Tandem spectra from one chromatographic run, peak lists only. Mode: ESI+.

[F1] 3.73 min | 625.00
506.331:78 496.244:131 477.231:185 447.148:79 354.101:168 331.137:89 192.048:999 162.038:78 130.065:86 128.051:81

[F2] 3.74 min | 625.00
506.331:76 496.245:189 477.231:172 354.101:136 331.137:72 193.051:127 192.048:999 162.038:70 130.066:73 128.051:67

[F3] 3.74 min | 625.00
506.331:82 497.248:99 496.245:336 478.235:79 477.231:258 447.150:90 354.101:129 331.137:86 193.051:124 192.048:999

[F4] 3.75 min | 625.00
497.247:159 496.245:559 478.234:143 477.231:499 447.150:163 354.101:128 331.137:137 193.051:131 192.048:999 162.038:102

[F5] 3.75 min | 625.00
497.248:198 496.245:687 478.235:260 477.231:999 447.150:296 331.137:210 200.072:174 192.048:831 162.038:164 149.024:165

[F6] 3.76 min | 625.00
496.244:384 478.235:236 477.231:999 447.150:262 331.137:189 200.071:167 192.049:344 162.039:182 149.024:148 112.113:131

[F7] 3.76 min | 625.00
496.245:245 478.234:224 477.231:999 447.148:300 331.137:220 200.072:160 192.049:189 162.038:216 149.024:178 112.113:151

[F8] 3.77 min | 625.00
496.245:198 478.234:225 477.231:999 447.149:401 403.121:197 331.137:312 302.061:243 162.038:291 149.024:219 112.113:230

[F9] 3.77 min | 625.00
477.231:999 447.149:711 403.122:342 347.168:301 331.137:519 302.060:596 215.052:340 162.039:411 149.024:387 112.112:400

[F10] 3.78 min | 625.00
477.229:728 451.216:599 447.150:999 437.235:895 403.122:451 347.168:483 331.138:733 302.061:993 149.024:595 112.112:639

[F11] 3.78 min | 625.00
451.215:418 447.150:472 438.238:201 437.236:999 403.123:194 347.168:217 331.137:304 302.060:445 149.024:274 112.112:292

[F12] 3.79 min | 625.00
496.244:132 451.215:280 447.149:236 438.239:209 437.236:999 302.060:236 192.049:124 149.024:127 135.045:124 112.112:155

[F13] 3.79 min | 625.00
496.245:93 451.215:177 447.148:121 438.240:193 437.236:999 347.168:80 302.060:124 192.049:90 149.024:74 112.113:85

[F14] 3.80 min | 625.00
496.245:60 451.216:113 447.148:81 438.239:191 437.236:999 347.168:60 333.189:54 302.060:95 192.049:57 112.112:54

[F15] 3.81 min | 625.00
453.211:38 451.216:65 447.149:63 438.241:189 437.237:999 302.061:121 135.045:48 133.086:53 112.113:47 89.060:61

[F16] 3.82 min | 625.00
453.210:44 451.216:62 447.148:67 438.240:144 437.236:999 302.060:133 149.024:34 135.044:45 133.086:43 112.112:29

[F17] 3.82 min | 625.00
453.210:42 451.215:57 447.148:60 438.241:177 437.237:999 302.060:112 149.024:33 135.044:53 133.086:41 112.113:27

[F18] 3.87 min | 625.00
496.244:109 451.215:86 447.148:82 438.239:187 437.236:999 392.171:89 222.149:93 192.102:204 149.023:165 137.084:103

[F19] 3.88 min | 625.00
496.244:259 447.148:202 437.235:999 392.171:267 192.102:946 150.091:361 149.084:202 149.024:491 134.060:205 108.081:215

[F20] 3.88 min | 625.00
521.257:169 437.234:253 436.224:171 392.171:205 192.102:999 150.091:374 149.084:200 149.024:359 134.060:197 108.081:191

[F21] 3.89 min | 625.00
521.258:184 392.171:156 193.105:138 192.102:999 150.092:360 149.084:192 149.024:292 134.060:196 108.081:175 107.073:134

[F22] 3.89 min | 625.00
521.257:219 392.171:144 193.105:135 192.102:999 150.091:359 149.084:192 149.024:293 134.060:196 108.081:172 107.073:123

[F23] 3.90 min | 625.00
521.257:252 392.171:139 193.105:138 192.102:999 150.091:369 149.084:200 149.024:305 134.060:199 108.081:180 107.073:122

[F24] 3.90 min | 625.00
521.257:274 392.171:133 193.105:140 192.102:999 150.091:379 149.084:203 149.024:277 134.060:196 108.081:183 107.073:132

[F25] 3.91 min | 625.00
521.257:297 392.171:122 193.105:143 192.103:999 150.091:398 149.084:203 149.024:212 134.060:209 108.081:187 107.074:135

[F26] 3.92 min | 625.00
521.257:294 392.171:130 193.105:146 192.102:999 150.091:398 149.084:209 149.024:168 134.060:212 108.081:194 107.073:139

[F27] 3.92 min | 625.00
521.257:305 392.171:144 193.105:137 192.103:999 150.091:394 149.084:206 149.024:148 134.060:205 108.081:193 107.073:140

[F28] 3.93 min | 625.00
521.257:368 392.171:190 193.106:126 192.102:999 150.091:370 149.084:204 149.024:169 134.060:193 108.081:200 107.073:136

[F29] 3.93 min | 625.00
521.257:583 507.315:142 392.171:338 215.053:146 192.102:999 150.091:354 149.084:185 149.024:279 134.060:189 108.081:216

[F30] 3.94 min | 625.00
522.261:226 521.257:999 507.315:204 410.181:206 392.170:586 215.053:240 192.102:837 150.091:292 149.023:498 108.081:241

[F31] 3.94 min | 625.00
522.261:224 521.257:999 507.315:168 410.181:192 392.171:547 363.069:170 215.053:202 192.102:316 149.024:460 108.081:164

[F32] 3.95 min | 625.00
522.261:222 521.258:999 507.316:148 496.244:123 410.181:178 392.171:494 374.161:135 215.053:141 192.102:127 149.024:358

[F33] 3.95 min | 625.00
522.261:223 521.257:999 507.316:167 496.244:107 410.181:180 392.171:476 374.160:130 215.053:109 190.123:107 149.024:279

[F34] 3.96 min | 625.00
522.261:219 521.257:999 507.316:255 410.181:210 393.175:123 392.171:569 374.160:154 244.155:127 190.123:127 149.024:267

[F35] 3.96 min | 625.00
522.261:234 521.257:999 507.316:450 410.181:328 393.175:203 392.171:941 374.160:259 244.155:213 190.123:213 149.024:341

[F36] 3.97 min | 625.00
521.257:512 507.315:512 410.182:359 393.174:219 392.170:999 374.160:279 333.189:207 244.154:214 190.123:241 149.024:325

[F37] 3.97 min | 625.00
521.257:194 507.316:444 410.182:362 393.174:211 392.171:999 374.160:276 244.155:214 190.123:232 149.024:300 108.081:193

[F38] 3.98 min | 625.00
507.315:332 410.181:352 393.175:213 392.171:999 374.160:280 333.189:168 244.154:203 190.123:225 149.024:266 108.081:184

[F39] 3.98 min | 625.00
507.316:269 481.262:353 436.224:213 410.181:369 393.174:213 392.171:999 374.160:288 244.155:201 190.123:226 149.024:256

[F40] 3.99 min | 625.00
507.315:235 481.262:814 436.223:296 410.182:366 393.174:209 392.171:999 374.160:280 333.188:258 190.123:234 149.024:263

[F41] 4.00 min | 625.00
507.316:177 482.266:202 481.262:999 436.224:224 410.182:198 392.171:556 374.160:159 333.189:198 190.123:128 149.024:158

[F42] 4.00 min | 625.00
507.315:163 482.266:205 481.262:999 436.223:122 410.181:96 392.171:263 374.160:73 359.081:108 333.189:114 149.023:84

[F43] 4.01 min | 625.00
507.316:163 497.237:54 495.242:62 482.266:215 481.263:999 436.224:63 392.172:115 359.082:120 333.189:61 313.076:70

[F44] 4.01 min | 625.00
619.416:47 507.316:155 497.236:57 495.241:56 482.267:181 481.263:999 392.171:55 359.081:132 313.076:78 133.087:51

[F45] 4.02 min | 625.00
619.416:42 507.316:105 497.236:52 495.242:50 482.266:184 481.263:999 359.081:93 313.076:54 215.053:35 133.086:45

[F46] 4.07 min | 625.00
619.415:75 565.284:84 507.315:216 495.242:106 482.266:206 481.262:999 200.071:86 149.024:73 112.113:71 91.054:60

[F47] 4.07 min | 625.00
619.415:197 565.284:391 507.315:456 482.265:210 481.262:999 207.065:145 200.071:236 149.024:208 112.112:211 91.054:185

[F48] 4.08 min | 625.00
619.416:298 565.284:999 507.315:451 481.263:563 248.166:248 207.066:268 200.071:436 149.024:353 112.112:343 91.054:324

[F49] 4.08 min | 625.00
566.287:259 565.283:999 336.225:219 248.164:227 207.066:195 200.071:365 149.024:253 118.065:208 112.112:260 91.055:248

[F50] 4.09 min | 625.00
566.286:264 565.283:999 248.165:255 207.066:165 200.071:413 149.023:192 118.065:197 117.059:159 112.112:222 91.054:237

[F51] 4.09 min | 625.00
566.287:251 565.284:999 248.165:230 207.066:140 200.071:470 149.024:180 118.065:196 117.059:172 112.113:179 91.055:244

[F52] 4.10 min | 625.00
566.287:253 565.284:999 248.165:180 200.071:495 149.024:183 130.065:148 118.065:206 117.059:169 112.112:165 91.054:230

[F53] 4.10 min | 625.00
566.287:253 565.284:999 207.066:127 200.071:410 149.024:188 130.066:174 118.066:174 117.059:140 112.112:156 91.054:189

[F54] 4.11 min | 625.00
566.287:251 565.283:999 207.066:126 200.070:258 149.024:208 130.065:156 118.065:126 117.060:119 112.112:140 91.054:155

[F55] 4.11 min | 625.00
619.416:91 566.288:255 565.284:999 391.195:95 207.066:113 200.071:136 149.024:223 130.066:119 112.112:142 91.054:100

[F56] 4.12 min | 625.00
619.415:60 566.287:255 565.283:999 391.195:77 207.066:93 149.024:194 130.066:63 128.059:63 112.113:124 91.054:65

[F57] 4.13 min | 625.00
581.257:51 567.288:55 566.287:247 565.284:999 475.326:49 391.195:47 207.066:73 149.024:157 128.059:44 112.113:96

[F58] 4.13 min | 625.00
581.257:50 567.287:56 566.286:242 565.283:999 475.325:52 291.084:44 207.066:64 173.079:49 149.024:155 112.112:79

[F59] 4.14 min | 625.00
581.258:49 567.288:57 566.287:250 565.284:999 475.326:75 291.085:62 207.066:79 173.079:73 149.024:196 112.112:93

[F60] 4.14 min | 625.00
566.286:246 565.283:999 556.274:87 475.325:170 291.084:104 207.066:136 173.079:120 149.024:338 128.060:75 112.112:145

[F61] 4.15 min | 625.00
609.309:188 566.287:234 565.284:999 556.275:179 475.326:445 291.084:213 207.065:293 173.079:184 149.024:681 112.112:283

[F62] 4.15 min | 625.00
609.308:272 565.284:626 556.273:259 475.326:580 291.084:314 215.054:252 207.066:440 149.024:999 128.059:238 112.112:430

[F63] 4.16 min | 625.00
565.285:235 556.275:279 525.288:377 475.325:366 291.084:363 215.054:215 207.066:414 149.024:999 128.059:223 112.112:408

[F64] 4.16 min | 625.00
556.273:243 539.267:211 526.293:222 525.289:987 407.096:196 291.084:368 215.054:189 207.066:376 149.024:999 112.112:366

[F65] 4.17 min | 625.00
556.274:92 539.268:146 526.292:236 525.289:999 407.096:84 291.084:205 207.065:160 149.024:501 117.060:94 112.113:153

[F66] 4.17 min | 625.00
541.263:70 539.268:94 526.292:225 525.288:999 291.084:138 207.066:86 149.024:340 133.086:52 117.061:59 112.113:85

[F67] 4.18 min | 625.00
541.263:70 539.268:68 527.293:44 526.292:223 525.289:999 291.085:99 207.065:57 149.024:247 133.086:46 112.113:50

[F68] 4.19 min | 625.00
541.262:68 539.268:57 527.294:44 526.292:231 525.520:37 525.289:999 291.084:68 207.065:44 149.024:181 133.086:46

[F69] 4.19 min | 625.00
541.263:75 539.268:56 526.294:160 525.289:999 335.111:40 291.085:48 207.066:41 149.024:146 133.087:52 117.059:36

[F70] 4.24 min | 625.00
609.309:122 539.268:124 526.292:219 525.288:999 391.194:135 377.215:123 335.111:252 303.172:98 215.053:186 149.024:339

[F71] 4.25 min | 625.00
609.309:462 525.288:882 391.194:385 377.215:315 372.192:327 335.111:688 243.150:350 215.053:569 149.024:999 121.029:265

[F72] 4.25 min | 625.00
609.310:566 391.194:318 377.215:363 372.192:371 363.069:317 335.111:679 243.150:397 215.053:588 149.024:999 121.029:286

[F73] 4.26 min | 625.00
609.309:655 377.214:398 372.191:341 363.069:394 335.110:667 243.150:362 215.053:561 207.066:266 149.023:999 121.029:315

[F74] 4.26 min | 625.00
609.310:714 377.215:357 372.192:237 363.069:438 335.111:572 243.150:257 215.053:505 207.066:282 149.024:999 121.029:320

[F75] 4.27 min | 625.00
609.309:747 377.215:267 365.121:204 363.069:463 335.111:433 215.053:448 207.066:277 204.981:213 149.024:999 121.029:331

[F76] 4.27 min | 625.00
620.400:229 609.309:752 365.121:355 363.069:455 335.111:327 215.053:452 207.066:275 204.981:221 149.024:999 121.029:325

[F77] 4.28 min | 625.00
620.400:263 610.314:229 609.310:855 365.121:531 363.069:443 335.111:291 215.053:487 207.066:265 149.024:999 121.029:328

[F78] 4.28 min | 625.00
620.400:276 610.313:274 609.310:999 365.121:653 363.069:429 335.111:280 331.166:270 215.053:474 149.024:943 121.029:320

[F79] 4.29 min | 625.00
610.313:276 609.309:999 365.121:597 363.068:421 335.110:240 331.165:291 215.053:377 207.066:219 149.023:797 121.029:267

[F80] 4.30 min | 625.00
610.313:272 609.309:999 365.121:608 363.069:810 335.110:226 331.165:330 215.053:348 207.066:239 149.024:843 121.029:288

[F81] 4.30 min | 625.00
609.310:684 429.137:197 365.121:614 363.069:999 335.111:240 331.166:248 215.053:311 207.066:257 149.024:908 121.029:318

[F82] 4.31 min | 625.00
620.399:266 609.309:399 429.137:195 365.121:676 363.069:999 335.110:255 215.053:283 207.066:276 149.023:983 121.029:330

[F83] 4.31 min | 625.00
620.400:370 609.309:215 365.121:881 363.069:772 335.110:300 301.155:232 215.053:243 207.066:272 149.024:999 121.029:328

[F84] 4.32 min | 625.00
620.399:329 365.121:999 363.068:371 335.110:310 301.155:230 219.077:202 215.053:180 207.066:202 149.023:701 121.029:219

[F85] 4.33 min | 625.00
620.400:238 366.125:166 365.121:999 363.069:120 335.111:252 301.155:176 219.077:146 215.053:119 207.066:119 149.024:334

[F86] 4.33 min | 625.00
620.401:182 569.315:119 366.125:179 365.121:999 335.111:212 301.155:163 219.077:138 215.053:98 204.982:91 149.024:202

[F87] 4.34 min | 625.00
620.400:187 569.315:284 366.125:182 365.122:999 335.111:211 301.155:199 219.077:179 215.054:99 204.981:113 149.024:181

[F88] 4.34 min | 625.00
620.400:228 570.318:161 569.315:655 366.125:171 365.121:999 335.111:227 301.155:306 219.077:265 204.982:155 149.024:235

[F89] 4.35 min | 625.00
620.400:206 570.318:249 569.315:999 365.121:579 363.069:159 335.111:194 301.156:288 219.077:256 204.981:152 149.024:243

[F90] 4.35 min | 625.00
620.400:151 570.318:250 569.315:999 508.300:126 365.121:222 363.069:187 335.111:135 301.155:161 219.077:141 149.024:204

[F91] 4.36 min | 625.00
620.400:121 570.318:246 569.315:999 508.300:97 365.121:105 363.069:210 335.111:117 296.147:136 204.981:111 149.024:191

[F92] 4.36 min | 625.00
620.400:112 570.318:249 569.315:999 363.069:231 335.111:118 296.147:148 215.053:91 204.981:106 160.064:98 149.024:190

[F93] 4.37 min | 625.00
620.400:103 570.318:254 569.315:999 363.069:254 335.111:127 296.148:166 215.053:97 204.981:103 160.065:88 149.024:193

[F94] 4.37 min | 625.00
585.289:82 570.318:256 569.315:999 363.069:191 335.110:108 296.147:133 215.053:79 204.981:77 197.042:72 149.024:147

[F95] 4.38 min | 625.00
585.289:103 570.318:219 569.315:999 363.069:163 335.111:111 296.148:115 215.053:71 204.981:65 197.043:63 149.024:122

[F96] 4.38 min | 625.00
585.289:88 571.320:44 570.318:231 569.315:999 363.070:100 335.111:79 296.148:64 215.053:46 204.981:43 149.024:81

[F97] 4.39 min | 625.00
585.289:77 583.294:86 570.318:253 569.315:999 365.121:59 363.069:165 335.111:84 296.148:57 217.105:107 149.024:119

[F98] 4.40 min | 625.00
583.294:129 570.318:241 569.315:999 365.121:112 363.069:374 335.110:84 296.148:88 217.105:207 207.066:97 149.024:223

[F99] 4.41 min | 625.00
570.318:189 569.315:796 429.137:156 365.122:161 364.073:154 363.069:999 296.148:171 217.105:305 207.066:209 149.024:499

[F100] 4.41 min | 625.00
569.315:233 421.242:132 364.073:156 363.069:999 296.148:169 217.105:145 207.066:198 184.134:165 149.024:472 121.029:143

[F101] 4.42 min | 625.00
421.242:155 364.073:151 363.069:999 296.148:181 214.087:142 207.066:185 184.134:169 149.024:472 121.029:140 115.055:144

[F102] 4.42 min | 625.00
461.164:155 421.241:263 364.073:149 363.069:999 296.148:188 207.066:220 184.134:147 149.024:489 115.055:209 112.113:174

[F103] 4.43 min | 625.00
461.164:272 435.220:244 429.137:222 421.241:521 363.069:999 311.183:266 207.065:279 149.024:581 115.055:310 112.112:287

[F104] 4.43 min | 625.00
461.163:556 435.220:550 429.137:454 421.241:999 363.069:925 311.184:534 207.066:444 149.024:736 115.055:502 112.112:569

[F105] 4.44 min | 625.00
465.267:452 461.163:667 435.221:683 429.137:484 421.241:999 311.183:553 207.066:445 149.024:597 115.054:453 112.112:734

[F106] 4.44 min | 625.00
461.164:782 435.221:743 429.138:619 421.241:952 311.184:580 229.068:530 215.053:540 157.134:688 149.024:608 112.112:999

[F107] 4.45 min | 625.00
461.164:731 435.220:658 429.137:582 421.241:954 311.183:583 229.068:472 215.053:527 157.134:662 149.024:556 112.112:999

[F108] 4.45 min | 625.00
461.163:626 435.220:542 429.137:494 421.241:999 311.184:467 229.068:423 207.066:431 157.134:438 149.024:445 112.112:716

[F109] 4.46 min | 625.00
461.164:664 435.220:516 429.137:530 421.241:999 313.127:407 311.183:444 229.068:424 215.053:410 149.024:428 112.113:565

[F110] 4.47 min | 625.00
461.164:854 435.220:604 429.137:634 421.241:999 313.126:532 273.166:466 229.068:527 207.066:484 149.024:512 112.113:548

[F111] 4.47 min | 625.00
461.165:999 435.220:616 429.138:700 421.242:883 313.127:639 296.148:618 273.167:710 229.068:648 207.066:543 149.024:571

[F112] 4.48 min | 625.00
461.164:963 435.220:642 429.137:644 421.242:774 313.126:618 296.148:691 273.167:999 229.068:656 207.066:505 149.024:562

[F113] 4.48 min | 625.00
461.164:706 435.220:519 429.138:463 421.241:700 335.111:502 313.127:481 296.148:679 273.167:999 229.068:480 149.024:477

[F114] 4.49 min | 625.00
613.341:999 461.164:532 435.221:590 421.241:862 335.111:571 313.126:400 296.147:644 273.167:997 162.038:423 149.024:477

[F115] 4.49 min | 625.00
614.345:272 613.341:999 461.164:242 435.220:361 421.241:537 335.111:293 296.147:265 273.166:590 162.038:356 149.024:272

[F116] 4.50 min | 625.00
614.345:277 613.341:999 461.165:143 435.220:235 429.138:150 421.242:347 335.111:161 273.167:401 162.038:302 149.024:191

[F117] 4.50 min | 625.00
614.345:277 613.341:999 435.220:156 429.138:118 421.241:229 421.111:126 273.167:285 162.038:212 161.071:139 149.024:145

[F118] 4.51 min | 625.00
614.345:269 613.342:999 435.220:105 421.241:182 421.112:145 273.167:230 243.150:110 162.038:128 161.072:150 149.024:125

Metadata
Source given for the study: cover crops
Preparation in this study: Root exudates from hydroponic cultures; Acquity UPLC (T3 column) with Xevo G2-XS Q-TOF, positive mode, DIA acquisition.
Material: root exudate
Method: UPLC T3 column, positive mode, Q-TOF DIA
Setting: hydroponic
Data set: CoverCrop RootExudates LCMS/MS DIA
Keywords: cover crops, root exudates
